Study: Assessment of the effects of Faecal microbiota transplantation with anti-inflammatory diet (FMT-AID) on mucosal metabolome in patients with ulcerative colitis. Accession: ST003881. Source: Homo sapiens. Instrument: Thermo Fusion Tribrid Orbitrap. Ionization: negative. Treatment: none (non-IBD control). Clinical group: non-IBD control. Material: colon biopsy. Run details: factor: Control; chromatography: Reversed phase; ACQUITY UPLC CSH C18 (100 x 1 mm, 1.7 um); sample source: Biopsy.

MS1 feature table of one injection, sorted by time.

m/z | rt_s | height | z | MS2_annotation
280.908 | 35 | 1.2e6 | - |
196.947 | 35 | 6.1e5 | - |
130.958 | 35 | 2.2e5 | - |
142.996 | 35 | 2.2e5 | - |
225.062 | 39 | 1.5e7 | 1 |
284.099 | 39 | 1.8e6 | - | C9H18NO9-
154.062 | 39 | 1.3e6 | - | histidine, C6H9N3O2 [M-H]-
173.104 | 39 | 9.5e5 | - | C6H13N4O2-
255.072 | 39 | 1.6e5 | - |
124.007 | 40 | 1.6e7 | 1 | C2H7NO3S [M-H]-
145.062 | 40 | 5.9e6 | 1 |
214.049 | 40 | 4.1e6 | 1 | C5H13NO6P-
140.012 | 40 | 3.7e6 | 1 | C2H7NO4P-
228.064 | 40 | 3.6e6 | 1 | C6H15NO6P-
179.056 | 40 | 1.7e6 | 1 |
168.043 | 40 | 1.1e6 | - | C4H11NO4P-
131.046 | 40 | 9.2e5 | 1 |
307.073 | 40 | 8.5e5 | - |
298.114 | 40 | 8.3e5 | - |
325.125 | 40 | 6.9e5 | - |
323.078 | 40 | 5.3e5 | - |
320.075 | 40 | 4.6e5 | - |
304.071 | 40 | 3.9e5 | - |
74.025 | 40 | 3.2e5 | - |
381.110 | 40 | 2.8e5 | - |
397.115 | 40 | 2.7e5 | - |
127.051 | 40 | 2.3e5 | - |
281.031 | 40 | 1.9e5 | - |
79.957 | 40 | 1.7e5 | - |
239.017 | 40 | 1.6e5 | - |
119.054 | 40 | 1.4e5 | - |
125.007 | 40 | 1.3e5 | - |
114.019 | 40 | 1.3e5 | - |
146.046 | 42 | 7.2e7 | 1 | C5H8NO4-
132.030 | 42 | 1.9e7 | 1 | C4H7NO4 [M-H]-
218.031 | 42 | 1.7e7 | 1 |
219.028 | 42 | 1.4e7 | - |
262.038 | 42 | 1.2e7 | - |
217.035 | 42 | 8.3e6 | 1 |
263.035 | 42 | 8.3e6 | 1 |
261.042 | 42 | 7.4e6 | - |
221.026 | 42 | 7.1e6 | - |
105.017 | 42 | 5.8e6 | 1 |
177.019 | 42 | 4.5e6 | - |
293.067 | 42 | 4.4e6 | 1 |
128.035 | 42 | 4.1e6 | - |
174.024 | 42 | 3.6e6 | 1 |
175.020 | 42 | 3.6e6 | - |
292.070 | 42 | 3.1e6 | - |
306.045 | 42 | 3.1e6 | - |
104.021 | 42 | 2.7e6 | - |
205.051 | 42 | 2.6e6 | 1 |
260.046 | 42 | 2.4e6 | - |
337.073 | 42 | 2.3e6 | - |
305.049 | 42 | 2.3e6 | - |
336.077 | 42 | 2.2e6 | - |
216.038 | 42 | 2.0e6 | - |
102.056 | 42 | 1.9e6 | - |
307.042 | 42 | 1.8e6 | - |
173.028 | 42 | 1.3e6 | - |
150.026 | 42 | 1.2e6 | - |
380.084 | 42 | 1.2e6 | - |
302.101 | 42 | 1.2e6 | 1 | C9H21NO8P-
381.080 | 42 | 1.1e6 | - |
172.042 | 42 | 1.0e6 | - |
249.021 | 42 | 1.0e6 | - |
304.052 | 42 | 9.3e5 | - |
249.058 | 42 | 9.2e5 | - |
232.061 | 42 | 8.9e5 | - |
210.989 | 42 | 8.5e5 | - |
252.002 | 42 | 8.0e5 | - |
335.081 | 42 | 7.9e5 | - |
202.079 | 42 | 7.8e5 | 1 |
291.074 | 42 | 7.7e5 | - |
248.025 | 42 | 7.7e5 | - |
296.009 | 42 | 7.2e5 | - |
236.042 | 42 | 7.0e5 | - |
131.013 | 42 | 5.3e5 | - |
164.984 | 42 | 5.1e5 | - |
203.016 | 42 | 5.1e5 | - |
144.047 | 42 | 5.1e5 | - |
192.035 | 42 | 5.0e5 | 1 |
280.049 | 42 | 5.0e5 | - |
193.031 | 42 | 5.0e5 | - |
319.062 | 42 | 4.9e5 | - |
202.019 | 42 | 4.5e5 | - |
259.049 | 42 | 4.2e5 | - |
189.019 | 42 | 3.9e5 | - |
259.060 | 42 | 3.7e5 | - |
130.017 | 42 | 3.4e5 | - |
138.987 | 42 | 3.3e5 | - |
149.024 | 42 | 3.1e5 | - |
362.073 | 42 | 3.1e5 | - |
188.023 | 42 | 3.0e5 | - |
247.028 | 42 | 2.9e5 | - |
326.109 | 42 | 2.8e5 | - |
131.082 | 42 | 2.7e5 | - |
103.024 | 42 | 2.6e5 | - |
115.004 | 42 | 2.6e5 | - |
363.069 | 42 | 2.6e5 | - |
148.028 | 42 | 2.5e5 | - |
231.048 | 42 | 2.5e5 | - |
179.015 | 42 | 2.3e5 | - |
101.005 | 42 | 2.3e5 | - |
303.056 | 42 | 2.3e5 | - |
147.043 | 42 | 2.2e5 | - |
407.077 | 42 | 2.1e5 | - |
133.012 | 42 | 2.0e5 | - |
145.031 | 42 | 1.8e5 | - |
113.024 | 42 | 1.7e5 | - |
208.991 | 42 | 1.7e5 | - |
242.080 | 42 | 1.7e5 | - |
423.094 | 42 | 1.6e5 | - |
378.090 | 42 | 1.6e5 | - |
455.119 | 42 | 1.5e5 | - |
191.038 | 42 | 1.5e5 | - |
143.035 | 42 | 1.4e5 | - |
178.018 | 42 | 1.4e5 | - |
195.027 | 42 | 1.4e5 | - |
299.103 | 42 | 1.3e5 | - |
173.538 | 42 | 1.3e5 | - |
117.000 | 42 | 1.3e5 | - |
147.010 | 42 | 1.0e5 | - |
96.969 | 44 | 4.7e6 | - |
140.976 | 44 | 1.7e6 | - |
253.991 | 44 | 1.5e6 | - |
166.973 | 44 | 1.4e6 | - |
254.987 | 44 | 1.4e6 | - |
174.088 | 44 | 1.1e6 | 1 |
160.935 | 44 | 1.0e6 | - |
285.019 | 44 | 7.9e5 | - |
165.977 | 44 | 6.3e5 | - |
248.062 | 44 | 6.3e5 | - |
289.115 | 44 | 5.8e5 | - |
297.998 | 44 | 5.5e5 | - |
318.065 | 44 | 5.4e5 | - |
252.994 | 44 | 4.8e5 | - |
298.994 | 44 | 4.3e5 | - |
210.980 | 44 | 4.0e5 | - |
280.036 | 44 | 3.3e5 | - |
221.984 | 44 | 3.2e5 | - |
237.989 | 44 | 2.7e5 | - |
159.939 | 44 | 2.6e5 | - |
209.984 | 44 | 2.5e5 | - |
317.069 | 44 | 2.4e5 | - |
122.966 | 44 | 2.4e5 | - |
279.039 | 44 | 2.0e5 | - |
284.023 | 44 | 1.9e5 | - |
361.076 | 44 | 1.8e5 | - |
274.058 | 44 | 1.8e5 | - |
204.942 | 44 | 1.6e5 | - |
275.054 | 44 | 1.4e5 | - |
230.051 | 44 | 1.2e5 | - |
200.943 | 44 | 1.2e5 | - |
161.936 | 44 | 1.2e5 | - |
243.039 | 44 | 1.0e5 | - |
215.033 | 45 | 3.8e6 | - | C5H12O7P-
217.030 | 45 | 1.3e6 | - |
204.054 | 45 | 1.2e6 | - |
140.994 | 45 | 1.1e6 | - |
277.033 | 45 | 6.8e5 | - | C6H14O10P-
244.023 | 45 | 6.8e5 | - | C5H11NO8P-
139.997 | 45 | 4.8e5 | - |
165.040 | 45 | 4.4e5 | - |
142.991 | 45 | 3.8e5 | - |
139.980 | 45 | 3.3e5 | - |
195.051 | 45 | 3.0e5 | - |
217.016 | 45 | 2.8e5 | - |
161.044 | 45 | 2.6e5 | - |
272.065 | 45 | 1.9e5 | - |
101.024 | 45 | 1.7e5 | - |
354.073 | 45 | 1.6e5 | - |
175.042 | 45 | 1.4e5 | - |
124.982 | 45 | 1.4e5 | - |
312.026 | 45 | 1.1e5 | - |
96.969 | 47 | 6.2e6 | - | H2O4P-
191.020 | 47 | 1.5e6 | 1 | C6H7O7-
147.030 | 47 | 1.3e6 | - | C5H7O5-
130.062 | 47 | 9.8e5 | - |
129.019 | 47 | 8.3e5 | 1 | C5H5O4-
377.086 | 47 | 7.1e5 | - |
256.060 | 47 | 6.9e5 | 1 |
88.040 | 47 | 5.9e5 | - |
135.030 | 47 | 5.8e5 | - |
439.086 | 47 | 4.9e5 | 1 | C12H24O15P-
387.115 | 47 | 3.9e5 | 1 |
445.053 | 47 | 3.4e5 | - |
379.083 | 47 | 2.2e5 | - |
203.067 | 47 | 1.9e5 | - |
260.089 | 47 | 1.7e5 | - |
533.106 | 47 | 1.5e5 | - |
266.088 | 47 | 1.2e5 | - |
170.833 | 47 | 1.2e5 | - |
111.009 | 47 | 1.1e5 | - |
230.007 | 47 | 1.1e5 | - |
160.842 | 49 | 5.2e5 | - |
162.839 | 49 | 5.0e5 | - |
267.072 | 49 | 4.4e5 | 1 |
318.060 | 49 | 2.5e5 | - |
153.869 | 49 | 2.1e5 | - |
